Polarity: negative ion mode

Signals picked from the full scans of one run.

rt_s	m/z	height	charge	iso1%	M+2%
1007	1122.852	4.8e1	-	-	-
1007	916.659	3.9e1	-	-	-
1007	585.380	2.1e1	-	-	-
1007	713.183	2.6e1	-	-	-
1007	169.879	1.2e1	-	-	-
1008	1117.843	4.0e1	-	-	-
1008	655.505	4.3e1	-	-	-
1008	1002.609	2.0e1	-	-	-
1008	1005.783	1.6e1	-	-	-
1009	806.618	4.7e1	-	-	-
1009	686.520	2.3e1	-	-	-
1009	1223.907	2.1e1	-	-	-
1009	1069.735	1.8e1	-	-	-
1009	1073.794	1.7e1	-	-	-
1009	102.932	1.5e1	-	-	-
1009	1092.841	4.2e1	-	-	-
1009	832.628	2.7e1	-	-	-
1009	1196.857	2.4e1	-	-	-
1009	125.931	2.0e1	-	-	-
1009	1157.878	1.9e1	-	-	-
1010	293.183	4.9e1	-	-	-
1010	953.768	3.2e1	-	-	-
1010	1077.781	2.5e1	-	-	-
1010	1001.590	2.3e1	-	-	-
1010	101.936	4.1e1	-	-	-
1010	395.267	2.7e1	-	-	-
1010	872.661	2.4e1	-	-	-
1011	904.679	6.7e1	-	-	-
1011	1103.841	5.1e1	-	-	-
1011	917.683	4.3e1	-	-	-
1011	929.665	2.7e1	-	-	-
1011	875.682	2.3e1	-	-	-
1011	1309.957	2.1e1	1	81	-
1011	453.334	4.7e1	-	-	-
1011	1209.877	4.3e1	1	86	-
1011	1118.853	4.0e1	-	-	-
1011	831.635	3.8e1	-	-	-
1011	1144.848	2.3e1	-	-	-
1011	763.577	2.2e1	-	-	-
1011	1169.875	2.1e1	-	-	-
1011	921.700	2.0e1	-	-	-
1012	711.506	5.6e1	-	-	-
1012	557.361	4.6e1	-	-	-
1012	997.770	4.1e1	-	-	-
1012	627.444	3.7e1	-	-	-
1012	1197.920	3.5e1	-	-	-
1012	199.856	3.3e1	-	-	-
1012	1061.806	2.4e1	-	-	-
1012	1101.823	5.7e1	-	-	-
1012	1048.796	5.2e1	-	-	-
1012	1108.858	4.7e1	-	-	-
1012	968.790	4.7e1	-	-	-
1012	1033.765	4.2e1	-	-	-
1012	890.691	3.2e1	-	-	-
1012	1011.817	2.6e1	-	-	-
1012	1240.883	2.4e1	-	-	-
1012	1233.823	1.9e1	-	-	-
1012	283.268	1.4e1	-	-	-
1013	1091.843	6.5e1	1	67	-
1013	672.496	4.0e1	-	-	-
1013	1158.823	3.3e1	-	-	-
1013	1157.834	3.2e1	-	-	-
1013	713.505	2.9e1	-	-	-
1013	1142.844	2.6e1	-	-	-
1013	713.181	2.5e1	-	-	-
1013	1167.850	1.9e1	-	-	-
1013	874.673	4.6e1	-	-	-
1013	875.659	3.4e1	-	-	-
1013	656.506	3.1e1	-	-	-
1013	931.672	3.0e1	-	-	-
1013	1338.002	3.0e1	-	-	-
1013	1295.938	2.9e1	-	-	-
1013	1255.951	2.1e1	-	-	-
1013	575.433	1.8e1	-	-	-
1013	1073.795	1.7e1	-	-	-
1013	1043.798	1.6e1	-	-	-
1014	909.734	6.2e1	1	64	-
1014	711.496	5.1e1	-	-	-
1014	993.792	5.0e1	-	-	-
1014	713.492	3.2e1	-	-	-
1014	1223.879	2.9e1	-	-	-
1014	585.389	5.7e1	-	-	-
1014	699.511	5.0e1	-	-	-
1014	919.685	4.2e1	-	-	-
1014	1225.893	3.4e1	-	-	-
1014	1013.796	2.7e1	-	-	-
1014	707.463	2.6e1	-	-	-
1014	869.696	1.5e1	-	-	-
1014	926.702	1.4e1	-	-	-
1015	952.793	7.0e1	-	-	-
1015	481.344	5.7e1	-	-	-
1015	999.803	4.4e1	-	-	-
1015	923.675	3.8e1	-	-	-
1015	871.647	3.2e1	-	-	-
1015	969.803	3.0e1	-	-	-
1015	1005.761	2.8e1	-	-	-
1015	1151.835	2.5e1	-	-	-
1015	1038.755	1.7e1	-	-	-
1015	1268.923	2.3e1	-	-	-
1015	1298.937	2.1e1	-	-	-
1015	1015.822	1.3e1	-	-	-
1016	1136.877	5.5e1	-	-	-
1016	803.568	3.5e1	-	-	-
1016	986.773	3.4e1	-	-	-
1016	423.326	2.6e1	-	-	-
1016	1139.811	2.4e1	-	-	-
1016	944.664	2.3e1	-	-	-
1016	1209.871	3.5e1	-	-	-
1016	801.603	2.9e1	-	-	-
1016	1052.743	2.5e1	-	-	-
1016	1150.868	2.4e1	-	-	-
1016	817.617	2.1e1	-	-	-
1017	670.516	6.4e1	-	-	-
1017	1104.851	3.6e1	-	-	-
1017	1210.890	2.8e1	-	-	-
1017	859.551	2.7e1	-	-	-
1017	1138.831	2.6e1	-	-	-
1017	599.384	6.7e1	-	-	-
1017	885.659	3.1e1	-	-	-
1017	1127.812	2.6e1	-	-	-
1018	1093.809	3.1e1	-	-	-
1018	693.535	3.0e1	-	-	-
1018	114.937	2.9e1	-	-	-
1018	1176.841	2.0e1	-	-	-
1018	1028.785	1.6e1	-	-	-
1018	923.660	3.2e1	-	-	-
1018	1065.743	3.1e1	-	-	-
1018	201.860	1.5e1	-	-	-
1019	486.297	1.9e1	-	-	-
1019	760.623	1.8e1	-	-	-
1019	389.271	1.7e1	-	-	-
1019	1199.891	1.4e1	-	-	-
1019	1295.931	3.1e1	-	-	-
1020	577.445	5.4e1	1	47	-
1020	808.469	3.9e1	-	-	-
1020	557.382	2.5e1	-	-	-
1020	125.928	1.3e1	-	-	-
1021	707.480	2.8e1	-	-	-
1021	1440.004	2.2e1	-	-	-
1021	1224.901	3.6e1	-	-	-
1021	833.610	2.7e1	-	-	-
1021	1075.798	2.4e1	-	-	-
1022	963.777	5.9e1	1	61	-
1022	134.899	4.8e1	-	-	-
1022	998.789	4.6e1	-	-	-
1022	1127.843	3.9e1	-	-	-
1022	830.624	3.7e1	-	-	-
1022	395.264	3.2e1	-	-	-
1022	919.688	3.0e1	-	-	-
1022	991.748	2.7e1	-	-	-
1022	831.603	6.5e1	-	-	-
1022	1197.908	6.4e1	-	-	-
1022	627.439	6.3e1	1	56	-
1022	759.607	5.7e1	-	-	-
1022	1102.824	5.7e1	-	-	-
1022	1239.908	5.5e1	-	-	-
1022	875.674	4.7e1	-	-	-
1022	1099.823	4.3e1	-	-	-
1022	871.661	4.1e1	-	-	-
1022	1159.837	3.7e1	-	-	-
1022	885.682	3.5e1	-	-	-
1022	1061.808	3.2e1	-	-	-
1022	1014.795	2.6e1	-	-	-
1022	1153.860	2.6e1	-	-	-
1022	886.661	2.6e1	-	-	-
1022	912.711	2.2e1	-	-	-
1022	823.612	2.0e1	-	-	-
1022	705.479	1.9e1	-	-	-
1022	1299.965	1.9e1	-	-	-
1022	102.936	1.7e1	-	-	-
1023	1108.849	6.6e1	-	-	-
1023	993.779	6.5e1	1	70	-
1023	1102.834	6.3e1	1	106	-
1023	997.797	6.2e1	1	55	82
1023	1211.900	6.1e1	-	-	-
1023	1225.901	5.8e1	-	-	-
1023	829.611	5.7e1	-	-	-
1023	1281.934	5.1e1	-	-	-
1023	789.547	5.0e1	1	80	-
1023	1210.855	4.9e1	-	-	-
1023	1227.897	3.3e1	-	-	-
1023	1267.928	3.2e1	-	-	-
1023	1158.856	3.0e1	-	-	-
1023	1019.767	2.8e1	-	-	-
1023	1043.795	2.7e1	-	-	-
1023	1309.919	2.6e1	-	-	-
1023	101.933	6.0e1	-	-	-
1023	997.788	5.9e1	-	-	-
1023	1131.852	5.6e1	1	76	-
1023	1129.831	5.1e1	-	-	-
1023	1352.002	5.1e1	-	-	-
1023	1137.827	4.8e1	-	-	-
1023	533.322	4.7e1	-	-	-
1023	1175.868	4.7e1	-	-	-
1023	1296.925	4.7e1	1	72	-
1023	613.434	4.4e1	-	-	-
1023	1163.871	4.1e1	-	-	-
1023	1000.816	4.1e1	1	61	-
1023	1143.834	3.9e1	1	99	92
1023	1142.863	3.5e1	-	-	-
1023	996.789	3.0e1	-	-	-
1023	761.596	2.8e1	-	-	-
1023	878.633	1.8e1	-	-	-
1024	1033.771	6.5e1	1	82	-
1024	711.500	5.4e1	-	-	-
1024	1283.964	3.9e1	-	-	-
1024	1079.811	3.5e1	-	-	-
1024	1253.891	3.4e1	-	-	-
1024	1077.801	3.1e1	-	-	-
1024	1155.829	3.0e1	-	-	-
1024	926.238	2.6e1	-	-	-
1024	1161.852	6.4e1	-	-	-
1024	1209.890	4.5e1	-	-	-
1024	575.445	2.0e1	-	-	-
1025	725.511	4.0e1	-	-	-
1025	1114.849	1.6e1	-	-	-
1025	199.855	3.7e1	-	-	-
1025	861.599	3.6e1	-	-	-
1025	713.184	2.5e1	-	-	-
1025	136.894	2.2e1	-	-	-
1025	169.882	1.7e1	-	-	-
1025	160.919	1.5e1	-	-	-
1026	1297.901	3.4e1	-	-	-
1026	1117.836	5.2e1	-	-	-
1026	930.671	2.7e1	-	-	-
1026	919.702	2.5e1	-	-	-
1026	886.696	1.9e1	-	-	-
1027	1162.868	4.3e1	-	-	-
1027	1132.863	4.0e1	-	-	-
1027	1340.029	2.4e1	-	-	-
1027	685.488	6.1e1	-	-	-
1027	485.287	4.9e1	-	-	-
1027	1210.896	3.9e1	-	-	-
1027	707.456	2.9e1	-	-	-
1027	1021.752	2.5e1	-	-	-
1027	1263.885	1.6e1	-	-	-
1028	1197.921	4.3e1	-	-	-
1028	1104.842	3.9e1	-	-	-
1028	910.715	3.6e1	-	-	-
1028	719.491	3.6e1	-	-	-
1028	995.767	3.3e1	-	-	-
1028	846.624	2.4e1	-	-	-
1028	721.491	2.3e1	-	-	-
1028	1093.844	3.6e1	-	-	-
1028	817.606	3.6e1	-	-	-
1028	144.925	3.4e1	-	-	-
1028	875.669	2.6e1	-	-	-
1028	114.938	2.3e1	-	-	-
1029	1000.814	3.6e1	-	-	-
1029	1150.861	3.5e1	-	-	-
1029	438.344	3.3e1	-	-	-
1029	1113.819	3.3e1	-	-	-
1029	1153.825	2.7e1	-	-	-
1029	957.705	1.7e1	-	-	-
1029	1132.848	3.8e1	-	-	-
1029	1283.920	3.7e1	-	-	-
1029	1159.834	3.6e1	-	-	-
1029	1337.990	3.4e1	-	-	-
1029	924.691	2.6e1	-	-	-
1029	395.258	2.4e1	-	-	-
1029	468.350	2.4e1	-	-	-
1030	1108.866	6.3e1	-	-	-
1030	1101.823	5.6e1	-	-	-
1030	997.806	4.8e1	-	-	-
1030	1212.881	3.3e1	-	-	-
1030	1253.878	2.7e1	-	-	-
1030	918.676	2.5e1	-	-	-
1030	720.507	1.9e1	-	-	-
1030	1063.759	4.3e1	-	-	-
1030	1123.853	4.3e1	-	-	-
1030	1297.933	3.0e1	1	88	-
1030	1268.927	2.5e1	-	-	-
1030	1367.978	2.1e1	-	-	-
1030	1170.797	2.0e1	-	-	-
1031	860.589	4.7e1	-	-	-
1031	1118.856	4.6e1	-	-	-
1031	983.796	4.5e1	-	-	-
1031	707.463	2.7e1	-	-	-
1032	903.680	6.8e1	-	-	-
1032	1115.832	4.0e1	-	-	-
1032	1130.861	3.4e1	-	-	-
1032	125.931	2.2e1	-	-	-
1032	1103.829	6.0e1	-	-	-
1032	859.575	5.4e1	-	-	-
1032	1137.845	4.0e1	1	60	-
1032	1011.781	4.0e1	-	-	-
1032	1013.786	3.1e1	-	-	-
1032	1099.799	2.9e1	-	-	-
1032	1100.823	2.4e1	-	-	-
1033	916.690	6.0e1	-	-	-
1033	1209.865	4.8e1	-	-	-
1033	1161.868	4.8e1	-	-	-
1033	199.851	4.7e1	-	-	-
1033	1163.863	4.2e1	-	-	-
1033	1093.835	2.9e1	-	-	-
1033	325.190	2.5e1	-	-	-
1033	1086.804	2.5e1	-	-	-
1033	931.681	3.7e1	-	-	-
1033	1198.938	3.0e1	-	-	-
1033	964.758	3.0e1	-	-	-
1034	999.795	4.5e1	-	-	-
1034	1115.847	3.7e1	-	-	-
1034	1351.970	3.3e1	-	-	-
1034	1051.762	3.3e1	-	-	-
1034	1267.927	3.2e1	-	-	-
1034	1165.846	3.1e1	-	-	-
1034	803.573	2.4e1	-	-	-
1034	760.604	2.0e1	-	-	-
1034	169.883	1.7e1	-	-	-
1034	916.676	5.7e1	-	-	-
1034	1239.889	3.9e1	-	-	-
1034	1145.878	3.7e1	-	-	-
1034	1063.788	3.0e1	-	-	-
1034	1019.754	2.9e1	-	-	-
1034	913.693	2.9e1	-	-	-
1034	1078.817	2.8e1	-	-	-
1034	1111.830	2.4e1	-	-	-
1034	1310.898	2.1e1	-	-	-
1035	1150.853	4.3e1	-	-	-
1035	807.631	4.0e1	-	-	-
1035	963.766	3.9e1	-	-	-
1035	1281.952	3.8e1	-	-	-
1035	574.418	2.1e1	-	-	-
1035	1085.828	2.7e1	-	-	-
1035	1061.781	2.5e1	-	-	-
1035	1067.799	2.2e1	-	-	-
1035	1181.845	2.1e1	-	-	-
1036	1104.832	4.9e1	-	-	-
1036	1209.886	4.1e1	-	-	-
1036	1116.819	3.2e1	-	-	-
1036	1152.839	2.3e1	-	-	-
1036	926.227	2.2e1	-	-	-
1036	125.928	2.1e1	-	-	-
1036	627.446	3.9e1	-	-	-
1036	985.782	3.6e1	-	-	-
1036	775.575	3.4e1	-	-	-
1036	713.183	2.6e1	-	-	-
1036	1269.912	2.5e1	-	-	-
1036	395.267	2.1e1	-	-	-
1036	1114.806	2.0e1	-	-	-
1037	1117.843	5.7e1	-	-	-
1037	1011.789	3.8e1	-	-	-
1037	1143.841	3.7e1	-	-	-
1037	1338.998	3.6e1	-	-	-
1037	707.476	3.0e1	-	-	-
1037	1138.836	2.2e1	-	-	-
1037	1131.856	4.6e1	-	-	-
1037	909.721	4.2e1	-	-	-
1037	860.595	3.8e1	-	-	-
1037	1282.930	3.1e1	-	-	-
1037	1298.933	3.0e1	-	-	-
1037	1158.848	2.9e1	-	-	-
1037	713.506	2.8e1	-	-	-
1037	325.183	1.9e1	-	-	-
1037	739.510	1.8e1	-	-	-
1038	770.445	4.2e1	-	-	-
1038	1130.843	3.8e1	-	-	-
1038	918.681	3.2e1	-	-	-
1038	1268.935	2.5e1	-	-	-
1038	924.739	1.9e1	-	-	-
1038	1243.929	1.2e1	-	-	-
1038	1034.778	5.2e1	-	-	-
1038	1197.917	4.8e1	-	-	-
1038	1118.851	4.3e1	-	-	-
1038	1013.798	3.5e1	-	-	-
1038	1007.738	3.0e1	-	-	-
1038	1027.758	1.9e1	-	-	-
1039	1065.763	4.7e1	-	-	-
1039	1210.892	3.8e1	-	-	-
1039	1253.919	3.3e1	-	-	-
1039	1156.820	3.0e1	-	-	-
1039	673.513	2.8e1	-	-	-
1039	1178.877	2.5e1	-	-	-
1039	1204.871	1.3e1	-	-	-
1039	769.441	6.2e1	-	-	-
1039	1131.839	5.1e1	-	-	-
1039	1064.764	3.8e1	-	-	-
1039	703.468	3.7e1	-	-	-
1039	1159.882	2.9e1	-	-	-
1039	1234.840	2.7e1	-	-	-
1039	1144.855	2.6e1	-	-	-
1039	1206.791	1.8e1	-	-	-
1040	993.779	5.2e1	-	-	-
1040	1141.844	4.7e1	1	75	-
1040	1123.836	4.0e1	-	-	-
1040	983.785	3.7e1	-	-	-
1040	1153.839	3.3e1	-	-	-
1040	1066.711	2.6e1	-	-	-
1040	1218.865	2.3e1	-	-	-
1040	1279.911	2.2e1	-	-	-
1040	1092.840	5.4e1	-	-	-
1040	997.787	4.8e1	-	-	-
1040	964.779	3.2e1	-	-	-
1040	1021.729	2.5e1	-	-	-
1040	1037.758	2.0e1	-	-	-
1041	1034.760	4.2e1	-	-	-
1041	114.941	2.4e1	-	-	-
1041	1102.842	5.0e1	-	-	-
1041	705.481	3.5e1	-	-	-
1041	1116.851	2.9e1	-	-	-
